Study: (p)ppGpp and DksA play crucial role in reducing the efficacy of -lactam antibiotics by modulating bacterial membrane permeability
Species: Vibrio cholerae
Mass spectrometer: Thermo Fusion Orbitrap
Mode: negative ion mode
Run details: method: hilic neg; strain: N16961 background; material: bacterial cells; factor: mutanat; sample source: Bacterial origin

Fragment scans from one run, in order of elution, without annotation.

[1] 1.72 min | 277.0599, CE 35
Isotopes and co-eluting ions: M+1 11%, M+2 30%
mass Abund
59.2008 434
64.1119 356
71.8434 417
128.5654 413
133.1943 446
173.5425 999
211.5197 415
218.7196 484

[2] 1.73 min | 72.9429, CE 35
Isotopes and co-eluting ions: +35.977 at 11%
mass Abund
51.0358 886
61.5093 999
64.7351 915

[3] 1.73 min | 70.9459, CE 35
mass Abund
50.0482 790
50.9709 873
56.4719 761
63.0277 999

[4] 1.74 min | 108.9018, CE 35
mass Abund
59.9913 150
73.0754 132
82.8941 129
101.8578 145
108.9014 999

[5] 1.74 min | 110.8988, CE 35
mass Abund
50.9562 197
64.9550 189
67.0297 434
68.0137 408
85.8763 207
110.8986 999

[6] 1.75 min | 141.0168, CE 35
mass Abund
59.0135 999
70.9456 30
76.4085 26
77.5041 27
105.9862 29
109.2548 28
133.7494 24

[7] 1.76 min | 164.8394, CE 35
mass Abund
62.5641 281
82.3516 254
86.6501 255
97.3398 239
102.0456 233
121.0287 553
164.8364 999

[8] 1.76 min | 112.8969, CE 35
mass Abund
51.3561 823
52.1260 805
57.6527 951
68.9953 999

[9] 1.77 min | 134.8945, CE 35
mass Abund
51.9445 17
59.0134 29
70.0735 22
99.9254 358
118.1204 20
130.8437 18
134.8942 999

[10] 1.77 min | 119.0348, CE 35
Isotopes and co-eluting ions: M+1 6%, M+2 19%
mass Abund
59.0135 999

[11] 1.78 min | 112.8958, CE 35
mass Abund
53.0749 787
58.0215 842
68.9951 999

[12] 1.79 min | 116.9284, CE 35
mass Abund
50.9222 88
52.8946 83
54.9192 92
59.0134 369
99.9254 999
116.9280 679

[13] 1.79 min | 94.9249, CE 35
mass Abund
64.7652 704
70.7027 785
75.7239 996
79.8790 778
94.9247 999

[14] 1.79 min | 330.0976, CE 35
mass Abund
50.9327 116
70.9455 360
72.9426 279
73.0794 102
87.9721 251
89.9690 203
94.1243 98
99.9774 94
108.9015 999
122.9553 98
123.9488 115
142.9726 117
192.8963 102
240.3053 114

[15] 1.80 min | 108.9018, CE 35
mass Abund
51.8803 136
52.4386 135
56.0533 133
57.7643 126
77.1736 146
87.8705 137
90.5018 124
90.6686 152
107.2227 127
108.9014 999

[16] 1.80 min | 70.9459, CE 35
mass Abund
56.2514 895
57.3225 999
58.0236 899

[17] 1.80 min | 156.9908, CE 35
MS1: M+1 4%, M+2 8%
mass Abund
59.0135 999

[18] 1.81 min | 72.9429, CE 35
mass Abund
50.7602 954
55.0332 930
65.5456 999

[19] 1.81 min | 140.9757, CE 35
mass Abund
50.9166 27
55.0800 34
56.9041 28
59.0135 999
67.0653 26
70.9455 42
77.0210 29

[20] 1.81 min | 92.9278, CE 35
mass Abund
53.0270 349
62.0637 383
65.0140 398
67.0951 353
71.9555 327
86.1118 318
92.9275 999

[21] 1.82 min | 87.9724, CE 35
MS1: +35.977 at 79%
mass Abund
51.1161 764
52.5195 784
53.5034 753
55.6723 956
57.0810 779
61.5867 888
62.7222 881
67.5013 841
78.4334 920
79.7060 999
82.8322 855
84.4109 899

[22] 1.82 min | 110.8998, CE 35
mass Abund
64.0216 231
67.0298 429
68.0136 622
110.8985 999

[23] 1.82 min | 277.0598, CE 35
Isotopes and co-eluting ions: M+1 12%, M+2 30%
mass Abund
72.0750 999
74.4095 980
89.3935 930
92.5972 947
142.5784 890
186.4899 994
197.5756 921
243.3053 951
274.4548 824

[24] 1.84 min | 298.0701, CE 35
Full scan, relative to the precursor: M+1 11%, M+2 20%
mass Abund
183.0113 989
281.7592 999

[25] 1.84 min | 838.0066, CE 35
mass Abund
70.9455 796
72.9426 684
87.9721 517
89.9692 438
140.9754 999
142.9723 864
195.9758 448
355.9839 329
357.9799 414
409.9850 421
445.3216 420
460.9923 467
462.9895 762
464.3221 341

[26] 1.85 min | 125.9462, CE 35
mass Abund
51.8041 351
53.0910 371
62.3844 355
68.9952 999
72.4220 350
82.0020 357
91.7901 452

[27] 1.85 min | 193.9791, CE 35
mass Abund
65.0874 64
68.8900 64
70.9457 999
73.8753 69
87.9721 181

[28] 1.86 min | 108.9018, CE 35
mass Abund
58.9284 199
63.0019 222
65.0892 204
108.9013 999

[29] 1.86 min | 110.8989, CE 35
mass Abund
67.0297 392
68.0137 297
86.9629 190
110.8988 999

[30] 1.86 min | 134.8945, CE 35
mass Abund
59.0133 80
66.9193 28
83.1136 23
90.9939 28
99.9254 328
134.8942 999
